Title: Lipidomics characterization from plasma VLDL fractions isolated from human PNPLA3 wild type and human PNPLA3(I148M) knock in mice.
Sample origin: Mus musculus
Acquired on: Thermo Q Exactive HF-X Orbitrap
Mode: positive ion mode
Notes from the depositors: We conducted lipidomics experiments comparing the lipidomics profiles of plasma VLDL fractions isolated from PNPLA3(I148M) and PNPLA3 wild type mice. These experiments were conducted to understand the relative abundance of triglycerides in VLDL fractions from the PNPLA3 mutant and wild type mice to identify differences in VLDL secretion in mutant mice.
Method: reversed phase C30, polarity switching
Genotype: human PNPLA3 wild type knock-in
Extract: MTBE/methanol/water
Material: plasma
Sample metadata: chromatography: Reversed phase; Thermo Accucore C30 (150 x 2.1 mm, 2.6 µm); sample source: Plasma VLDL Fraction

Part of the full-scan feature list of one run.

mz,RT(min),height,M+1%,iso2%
201.8884,12.24,7.1e5,-,-
807.6617,12.24,4.9e5,-,-
814.7147,12.24,3.8e5,-,-
776.5782,12.24,3.6e5,-,-
844.5252,12.24,2.6e5,-,-
875.7560,12.24,2.5e5,-,-
304.2493,12.24,2.2e5,-,-
375.3890,12.25,2.8e5,-,-
423.2630,12.25,2.6e5,-,-
270.2426,12.25,2.4e5,-,-
303.1796,12.25,2.3e5,-,-
393.3205,12.25,2.0e5,-,-
406.2929,12.25,1.7e5,-,-
240.1526,12.25,1.3e5,-,-
683.6093,12.27,6.9e5,47,-
725.6881,12.27,3.8e5,-,-
546.4881,12.27,2.9e5,-,-
364.3418,12.27,2.9e5,-,-
268.1021,12.27,2.6e5,-,-
393.4218,12.27,2.5e5,-,-
384.3468,12.27,2.4e5,-,-
682.5815,12.27,2.3e5,-,-
277.1279,12.27,2.3e5,-,-
207.1601,12.27,2.2e5,-,-
297.1214,12.27,2.2e5,-,-
717.6137,12.27,2.1e5,-,-
246.2425,12.27,1.9e5,-,-
277.1404,12.28,2.5e5,-,-
208.1470,12.28,2.3e5,-,-
494.4762,12.28,2.1e5,-,-
251.1113,12.30,5.5e5,-,-
261.0656,12.30,3.7e5,-,-
505.5091,12.30,3.0e5,-,-
208.1420,12.30,2.4e5,-,-
423.3449,12.30,2.4e5,-,-
208.3930,12.30,2.1e5,-,-
367.1705,12.30,2.1e5,-,-
283.1872,12.30,1.8e5,-,-
211.1804,12.30,1.6e5,-,-
681.5790,12.31,5.7e5,-,-
339.1386,12.31,4.7e5,-,-
279.1062,12.31,4.1e5,-,-
474.3902,12.31,4.0e5,-,-
388.8003,12.31,3.9e5,-,-
325.1612,12.31,3.0e5,-,-
224.1756,12.31,2.5e5,-,-
266.1473,12.31,2.3e5,-,-
269.1969,12.31,2.2e5,-,-
301.4878,12.31,1.9e5,-,-
303.1174,12.33,7.2e5,-,-
283.0800,12.33,5.3e5,-,-
549.5355,12.33,3.8e5,44,-
360.3233,12.33,3.7e5,-,-
890.5765,12.33,2.9e5,67,-
430.3638,12.33,2.2e5,-,-
546.2853,12.33,2.2e5,-,-
225.0652,12.33,2.1e5,-,-
337.1599,12.33,2.0e5,-,-
295.1876,12.33,1.9e5,-,-
269.0645,12.34,5.0e5,-,-
381.1492,12.34,3.7e5,-,-
310.2350,12.34,3.1e5,-,-
392.3132,12.34,3.0e5,-,-
1021.8513,12.34,2.7e5,-,-
244.1655,12.34,2.4e5,-,-
374.3027,12.34,2.3e5,-,-
577.5671,12.34,2.3e5,-,-
271.2265,12.34,2.0e5,-,-
346.3329,12.36,5.3e5,-,-
386.3780,12.36,4.6e5,-,-
237.0958,12.36,4.3e5,-,-
223.0697,12.36,4.1e5,-,-
736.6342,12.36,3.5e5,-,-
409.3129,12.36,3.3e5,-,-
282.1172,12.36,3.0e5,-,-
517.2562,12.36,2.8e5,-,-
267.1813,12.36,2.8e5,-,-
241.1293,12.36,2.7e5,-,-
512.3014,12.36,2.2e5,-,-
232.1544,12.36,2.1e5,-,-
323.1824,12.36,2.1e5,-,-
229.1546,12.36,2.0e5,-,-
237.1338,12.36,1.8e5,-,-
265.2386,12.36,1.7e5,-,-
210.1601,12.36,1.6e5,-,-
209.1010,12.37,6.2e5,-,-
353.1540,12.37,6.0e5,-,-
265.0906,12.37,5.3e5,-,-
741.5543,12.37,4.6e5,-,-
792.5898,12.37,4.5e5,69,-
281.1218,12.37,3.9e5,-,-
805.6215,12.37,3.7e5,-,-
319.1724,12.37,3.0e5,-,-
299.2580,12.37,2.8e5,-,-
311.1440,12.37,2.6e5,-,-
720.6365,12.37,2.6e5,-,-
306.2718,12.37,2.5e5,-,-
763.5356,12.37,2.5e5,-,-
726.6115,12.37,2.3e5,-,-
415.2112,12.37,2.1e5,-,-
